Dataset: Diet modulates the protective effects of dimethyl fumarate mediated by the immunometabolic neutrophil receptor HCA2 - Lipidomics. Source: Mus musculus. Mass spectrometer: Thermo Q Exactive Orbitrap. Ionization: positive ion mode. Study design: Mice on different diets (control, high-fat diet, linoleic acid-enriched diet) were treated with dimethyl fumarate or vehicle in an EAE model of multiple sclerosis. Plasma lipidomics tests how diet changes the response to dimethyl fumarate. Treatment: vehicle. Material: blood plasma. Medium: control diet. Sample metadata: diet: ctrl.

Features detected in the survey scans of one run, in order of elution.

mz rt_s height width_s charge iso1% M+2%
1534.128 504 1.9e6 17 - - -
1574.115 504 1.8e6 14 - - -
848.604 504 1.8e6 20 - - -
1623.618 505 1.2e7 11 - - -
2026.397 505 9.5e6 11 2 139 -
2389.175 505 7.7e6 11 1 99 41
2039.398 505 7.3e6 14 1 58 -
1406.138 505 5.4e6 14 1 96 -
1625.127 505 5.0e6 14 - - -
2337.674 505 4.8e6 11 1 73 -
1963.908 505 4.6e6 11 1 139 -
2378.179 505 4.2e6 11 - - -
2377.681 505 3.5e6 17 1 148 -
1571.623 505 3.5e6 11 2 249 -
1965.414 505 3.3e6 11 - - -
1625.628 505 3.2e6 11 - - -
2418.183 505 3.2e6 14 2 384 -
1640.594 505 2.9e6 11 - - -
1934.897 505 2.8e6 11 - - -
2422.676 505 2.6e6 14 - - -
807.177 505 2.2e6 17 - - -
403.277 505 1.6e6 11 - - -
1531.114 508 8.8e6 17 1 91 47
2454.183 508 6.7e6 11 - - -
2453.680 508 5.6e6 11 1 128 63
776.577 508 5.0e6 17 - - -
2029.411 508 3.6e6 11 - - -
2049.902 508 3.4e6 11 2 140 -
1180.336 508 3.3e6 14 - - -
1584.622 508 2.8e6 17 2 98 -
1531.618 508 2.7e6 14 2 293 -
2040.906 508 2.2e6 23 - - -
2380.691 508 2.2e6 11 - - -
2452.680 508 1.8e6 14 - - -
817.560 508 1.7e6 14 2 154 -
2436.668 508 1.2e6 19 - - -
1535.150 512 1.0e7 14 1 112 48
1636.626 512 6.9e6 12 2 166 -
2467.687 512 5.8e6 9 - - -
1647.116 512 4.2e6 9 - - -
2052.398 512 4.1e6 16 - - -
1647.619 512 4.0e6 16 1 114 -
1596.124 512 3.7e6 12 1 62 57
1244.341 512 3.3e6 16 1 109 -
1649.136 512 3.1e6 13 - - -
1233.846 512 2.7e6 17 - - -
2052.912 512 2.7e6 17 - - -
2415.680 512 2.7e6 14 - - -
2000.401 512 2.4e6 14 - - -
2029.924 512 2.4e6 12 - - -
2065.418 512 2.2e6 9 - - -
1652.084 512 1.6e6 23 - - -
599.502 515 9.2e6 19 1 36 -
1630.102 515 3.2e6 13 1 65 -
1245.845 515 2.5e6 13 - - -
805.620 518 6.5e6 13 - - -
625.518 521 1.1e7 13 1 45 -
796.583 521 7.9e6 14 1 51 -
841.568 521 4.9e6 13 - - -
792.550 521 3.9e6 24 1 46 -
1520.208 524 7.1e6 14 1 115 -
1195.327 524 4.8e6 14 2 151 -
1606.101 524 4.1e6 21 1 75 -
2002.905 524 3.2e6 27 - - -
1655.104 524 2.9e6 14 - - -
782.666 528 1.2e7 14 - - -
2345.688 528 1.2e7 17 - - -
2346.188 528 9.8e6 14 2 279 -
1575.116 528 9.1e6 18 2 157 -
1978.898 528 7.2e6 14 1 92 -
2367.669 528 6.5e6 14 2 184 -
1965.896 528 5.5e6 14 2 194 -
2337.668 528 4.8e6 10 - - -
1184.841 528 4.5e6 14 2 82 -
2356.676 528 4.4e6 14 2 153 -
2329.650 528 2.4e6 14 - - -
1968.914 532 7.9e6 14 - - -
2359.692 532 7.8e6 14 - - -
2359.187 532 7.2e6 14 - - -
1979.401 532 7.0e6 14 1 98 -
2380.682 532 4.2e6 14 - - -
575.502 532 4.0e6 24 - - -
2327.671 532 3.6e6 14 - - -
2394.686 535 1.1e7 11 - - -
2382.181 535 1.0e7 14 1 68 -
2381.684 535 1.0e7 14 1 75 -
2395.191 535 8.5e6 11 - - -
1588.626 535 7.8e6 14 1 106 -
2373.705 535 7.1e6 11 - - -
1991.402 535 6.0e6 14 - - -
1981.917 535 5.9e6 11 - - -
1602.139 535 5.8e6 14 - - -
1990.899 535 5.1e6 14 1 64 109
1599.119 535 5.1e6 18 1 123 -
2004.411 535 4.7e6 14 - - -
1562.110 539 1.0e7 18 1 114 -
1550.112 539 4.5e6 21 - - -
2333.187 539 4.3e6 30 1 83 -
601.519 539 4.2e6 19 - - -
1563.622 539 4.2e6 30 - - -
2320.670 539 3.8e6 27 - - -
1942.398 539 3.3e6 34 - - -
1523.094 539 3.2e6 27 - - -
758.436 542 5.4e6 20 - - -
1491.118 542 2.5e6 16 - - -
1559.109 542 2.1e6 16 - - -
1516.931 545 1.2e7 13 - - -
1527.114 545 1.0e7 20 2 136 -
1908.914 545 9.6e6 13 1 37 -
379.027 545 6.2e6 13 - - -
379.278 545 5.5e6 13 - - -
2321.178 545 3.4e6 23 2 285 -
1922.413 545 2.4e6 16 - - -
1543.590 548 1.2e7 13 - - -
2296.172 548 1.2e7 13 2 221 -
758.681 548 9.2e6 23 - - -
1916.895 548 7.5e6 9 2 204 -
705.587 548 6.9e6 16 - - -
1556.094 548 6.5e6 23 2 138 -
2301.696 548 5.4e6 16 1 55 -
1148.843 548 5.0e6 20 2 77 -
1540.622 551 1.1e7 13 1 54 -
1929.892 551 1.1e7 13 2 165 -
2308.685 551 9.0e6 13 2 198 -
1942.900 551 7.6e6 20 2 170 -
1159.331 551 5.8e6 16 2 144 -
2334.693 551 5.6e6 30 2 176 -
796.521 551 3.5e6 19 - - -
2701.464 551 3.3e6 13 - - -
2700.958 551 2.3e6 16 - - -
1955.913 555 7.7e6 11 2 142 -
2348.197 555 7.3e6 11 2 142 -
2349.703 555 7.2e6 23 1 77 49
2326.705 555 6.5e6 13 - - -
1172.336 555 5.4e6 17 2 181 -
2337.692 555 5.2e6 11 - - -
1570.611 555 4.6e6 11 - - -
2313.675 555 4.0e6 20 - - -
1174.349 555 3.7e6 14 - - -
651.531 555 3.6e6 13 - - -
2347.188 555 2.9e6 14 - - -
1187.355 555 2.6e6 14 - - -
1576.623 555 2.3e6 14 2 265 -
1522.074 555 1.8e6 17 - - -
1579.150 558 9.3e6 23 - - -
816.589 558 6.3e6 17 1 54 -
1968.916 558 5.9e6 14 1 114 -
1185.344 558 5.6e6 14 2 159 -
1566.640 558 5.3e6 14 - - -
1969.423 558 5.3e6 14 2 127 -
1589.133 558 4.3e6 13 - - -
2338.179 558 4.0e6 14 - - -
1590.646 558 3.0e6 13 - - -
1974.910 558 1.6e6 13 - - -
717.591 562 8.7e6 13 1 38 -
846.597 562 8.3e6 17 1 58 -
1604.162 562 5.7e6 17 1 110 -
1198.354 562 3.3e6 13 - - -
1614.142 562 2.7e6 13 1 83 -
1576.131 562 2.5e6 17 - - -
1632.111 562 1.8e6 27 1 110 -
842.626 565 8.5e6 14 1 59 19
848.537 565 4.9e6 13 - - -
793.558 565 1.4e6 24 - - -
1559.172 568 1.2e7 10 1 92 -
1583.167 568 3.1e6 14 - - -
575.502 572 1.1e7 14 1 40 -
1535.171 572 9.7e6 14 - - -
1549.190 572 8.7e6 11 - - -
1587.206 572 6.2e6 17 1 89 -
1662.150 572 5.9e6 14 1 94 51
1510.156 572 2.1e6 11 - - -
1695.136 575 9.2e6 14 1 105 93
753.556 575 7.8e6 17 1 45 -
1616.160 575 7.3e6 27 1 81 -
1499.173 575 5.9e6 14 - - -
2679.709 575 5.3e6 11 - - -
1646.119 575 4.9e6 14 - - -
751.599 575 4.8e6 14 - - -
341.304 575 3.6e6 14 - - -
1639.161 575 2.5e6 11 - - -
1600.167 575 2.4e6 21 - - -
2559.701 575 2.4e6 11 - - -
869.551 575 1.6e6 14 - - -
1504.129 575 1.3e6 21 - - -
1680.141 575 8.0e5 17 - - -
1530.143 579 7.2e6 14 1 91 -
1576.165 579 7.1e6 14 1 84 -
860.617 579 6.3e6 31 1 57 -
1602.180 579 5.5e6 14 - - -
1796.094 579 4.8e6 14 1 124 56
1495.145 579 3.2e6 14 1 59 -
716.557 579 1.8e6 20 - - -
601.519 582 7.7e6 17 1 44 -
1556.164 582 7.0e6 17 1 99 38
1552.147 582 4.6e6 14 - - -
1693.122 582 3.8e6 21 1 109 -
632.523 582 2.6e6 13 1 54 -
1575.154 582 2.1e6 21 - - -
1525.191 582 1.8e6 21 1 99 -
615.500 582 1.7e6 13 - - -
1819.086 582 1.2e6 17 - - -
597.486 582 1.1e6 13 - - -
653.551 582 1.1e6 24 - - -
1667.103 582 1.0e6 21 - - -
764.522 582 6.6e5 22 - - -
830.565 586 9.3e6 37 1 53 -
692.558 586 4.8e6 16 1 39 -
774.544 586 4.3e6 16 - - -
931.524 586 2.6e6 17 - - -
840.588 586 1.6e6 19 - - -
1685.146 586 1.2e6 24 - - -
1716.107 586 1.2e6 13 1 130 88
743.608 586 1.1e6 16 - - -
1211.865 586 1.1e6 13 - - -
1580.163 589 7.1e6 16 1 103 82
788.556 589 4.4e6 16 1 49 -
1606.179 589 4.3e6 13 1 83 35
1647.137 589 4.1e6 16 1 84 46
1659.141 589 2.8e6 16 1 102 47
1628.164 589 1.5e6 40 - - -
822.542 589 1.4e6 16 1 58 -
1630.178 589 1.4e6 27 - - -
1681.126 589 1.2e6 16 1 120 -
637.481 589 1.2e6 16 - - -
1205.361 589 8.5e5 19 - - -
1658.129 589 8.1e5 13 - - -
780.552 592 1.1e7 29 - - -
863.564 592 8.5e6 13 1 45 -
885.546 592 7.0e6 16 1 81 -
829.618 592 4.8e6 16 1 49 14
874.555 592 3.6e6 26 1 45 -
907.529 592 2.9e6 16 - - -
814.571 592 2.4e6 19 1 49 -
812.546 592 2.3e6 13 1 62 -
1669.119 592 1.8e6 16 1 108 -
1691.106 592 1.2e6 13 - - -
1622.127 592 7.5e5 19 - - -
1469.013 596 6.2e6 12 1 88 43
844.583 596 4.0e6 16 1 51 -
844.622 596 3.9e6 16 1 53 -
1481.013 596 3.4e6 9 1 109 53
1447.030 596 3.1e6 12 1 97 -
1459.021 596 2.6e6 16 1 79 -
805.553 596 1.5e6 33 - - -
1416.060 596 1.1e6 12 - - -
828.549 596 1.1e6 30 1 53 -
711.566 599 1.2e7 12 1 45 -
723.510 599 1.2e7 12 - - -
570.547 599 8.3e6 12 1 38 -
722.503 599 5.3e6 12 - - -
701.409 599 4.8e6 16 1 46 -
651.535 599 4.7e6 16 1 49 -
766.538 599 4.0e6 13 - - -
439.203 599 3.8e6 9 - - -
726.462 599 3.8e6 12 - - -
708.511 599 3.4e6 12 - - -
867.584 599 2.6e6 13 1 54 -
1438.042 599 2.4e6 12 - - -
1495.028 599 2.0e6 16 1 127 -
1442.999 599 1.9e6 12 1 80 -
609.524 599 1.8e6 13 - - -
1473.043 599 1.6e6 12 1 93 -
850.558 599 1.2e6 23 - - -
848.615 599 9.7e5 26 - - -
849.542 599 6.2e5 12 - - -
682.540 602 8.9e6 13 1 45 -
687.495 602 8.2e6 13 1 49 -
665.513 602 3.6e6 13 1 42 -
1457.011 605 5.2e6 10 1 88 -
1435.032 605 2.6e6 10 1 97 -
886.631 605 1.5e6 16 1 55 -
776.557 605 8.0e5 26 - - -
1540.171 608 7.4e6 14 1 90 -
862.555 608 6.8e6 14 - - -
1544.165 608 6.3e6 17 1 96 -
1557.169 608 3.7e6 17 1 62 -
764.558 608 3.0e6 16 1 46 -
1536.179 608 2.1e6 14 - - -
1547.172 608 1.6e6 16 - - -
773.663 608 1.1e6 14 - - -
852.527 608 5.6e5 13 - - -
718.575 612 1.1e7 32 1 49 11
820.582 612 8.1e6 17 1 47 -
1582.181 612 4.6e6 17 1 96 -
810.539 612 3.1e6 20 - - -
1563.195 612 2.4e6 16 - - -
1552.170 612 2.3e6 20 1 102 -
900.570 612 2.3e6 30 1 49 -
740.557 612 1.6e6 23 1 55 -
750.544 615 7.6e6 17 1 39 -
754.539 615 1.8e6 10 - - -
1644.194 618 9.8e6 18 1 86 54
1628.198 618 8.4e6 14 1 93 -
924.570 618 8.3e6 14 1 54 17
1602.181 618 6.9e6 14 1 103 -
834.668 618 6.4e6 21 - - -
1632.194 618 3.4e6 14 - - -
1585.134 618 3.3e6 24 - - -
882.596 618 3.3e6 14 1 60 -
846.596 618 2.3e6 14 - - -
1615.148 618 1.8e6 21 - - -
1626.169 618 1.6e6 17 1 105 -
629.550 621 1.2e7 18 1 39 -
1641.163 621 8.0e6 10 1 52 30
1578.182 621 8.0e6 21 1 77 45
1223.866 621 5.6e6 10 - - -
906.604 621 4.7e6 14 - - -
1640.163 621 4.6e6 17 - - -
835.710 621 2.3e6 14 - - -
1624.157 621 2.1e6 14 - - -
1601.168 621 1.7e6 21 - - -
889.576 621 1.6e6 14 - - -
1660.151 625 3.8e6 18 1 86 58
1684.148 625 1.9e6 21 - - -
1492.115 625 1.8e6 18 - - -
1603.655 625 1.8e6 18 - - -
1997.945 625 1.0e6 21 - - -
1516.127 629 1.1e7 10 1 91 65
843.583 629 6.3e6 14 1 51 31
1504.168 629 5.7e6 10 1 90 -
828.610 629 5.5e6 14 - - -
1567.144 629 4.0e6 18 - - -
1199.363 629 3.4e6 24 2 145 -
2376.740 629 3.2e6 18 - - -
1609.125 629 2.8e6 10 - - -
1528.161 629 2.1e6 21 1 147 -
1554.169 629 2.1e6 21 - - -
826.557 629 2.0e6 14 - - -
2349.722 629 1.6e6 18 1 124 -
1586.134 633 6.2e6 14 1 96 -
658.540 633 5.7e6 21 - - -
2339.734 633 5.3e6 13 1 96 -
760.473 633 4.8e6 13 - - -
2339.234 633 4.6e6 10 1 128 63
1948.449 633 4.5e6 13 - - -
1959.441 633 3.9e6 14 2 151 -
1579.651 633 3.8e6 18 - - -
2327.229 633 3.3e6 13 1 109 -
1958.437 633 1.2e6 14 - - -
2301.720 636 1.2e7 13 - - -
1162.356 636 1.1e7 13 2 132 -
1921.930 636 8.7e6 13 2 230 -
1912.444 636 6.9e6 13 - - -
1531.153 636 6.7e6 18 2 175 -
2315.729 636 6.3e6 13 - - -
1151.363 636 5.5e6 13 2 130 -
2315.228 636 4.9e6 13 - - -
1558.179 636 3.9e6 13 1 105 -
2327.730 636 3.9e6 13 1 126 100
1956.427 636 3.4e6 13 2 121 -
771.573 636 2.8e6 13 2 97 -
1577.140 636 2.7e6 13 - - -
2336.719 636 2.4e6 13 - - -
2317.741 636 2.0e6 13 - - -
1555.653 639 6.5e6 13 - - -
850.552 639 4.0e6 28 1 65 -
1934.937 639 3.8e6 13 2 174 -
1576.642 639 3.8e6 10 - - -
1175.362 639 3.7e6 10 - - -
1610.127 639 3.6e6 18 1 91 -
798.545 639 3.1e6 13 - - -
726.542 639 2.0e6 13 - - -
2370.715 639 1.5e6 13 - - -
1968.931 639 1.2e6 18 - - -
1480.887 643 7.3e6 14 1 86 -
2352.740 643 4.8e6 11 1 96 -
1582.178 643 4.4e6 18 - - -
1187.362 643 4.1e6 21 2 173 -
1592.660 643 4.0e6 21 - - -
1985.955 643 3.3e6 17 - - -
1562.138 643 2.0e6 21 - - -
1637.151 643 1.5e6 28 - - -
783.638 646 1.2e7 18 1 54 -
1606.169 646 7.5e6 20 - - -
2012.476 646 7.3e6 13 - - -
2404.768 646 6.6e6 13 - - -
1617.669 646 5.9e6 24 - - -
2403.259 646 5.8e6 10 2 182 -
2401.757 646 4.7e6 10 1 138 -
2010.460 646 3.1e6 13 2 144 -
819.584 646 2.8e6 13 - - -
1997.458 646 2.2e6 25 - - -
2428.767 650 1.3e7 16 1 102 -
2428.265 650 1.1e7 10 - - -
2022.965 650 1.0e7 16 - - -
2024.981 650 1.0e7 13 2 141 -
1602.145 650 9.2e6 13 1 118 52
757.624 650 8.5e6 16 - - -
603.535 650 8.4e6 17 1 48 -
2430.276 650 7.9e6 13 2 247 -
2023.469 650 7.3e6 20 1 67 -
1606.678 650 6.7e6 26 - - -
2440.270 650 5.6e6 13 2 165 -
2418.789 650 5.5e6 10 1 49 41
1612.149 650 4.2e6 17 1 90 73
821.590 650 3.1e6 16 2 98 -
2422.759 650 2.2e6 13 - - -
2456.767 650 2.0e6 13 - - -
2028.475 650 1.8e6 16 - - -
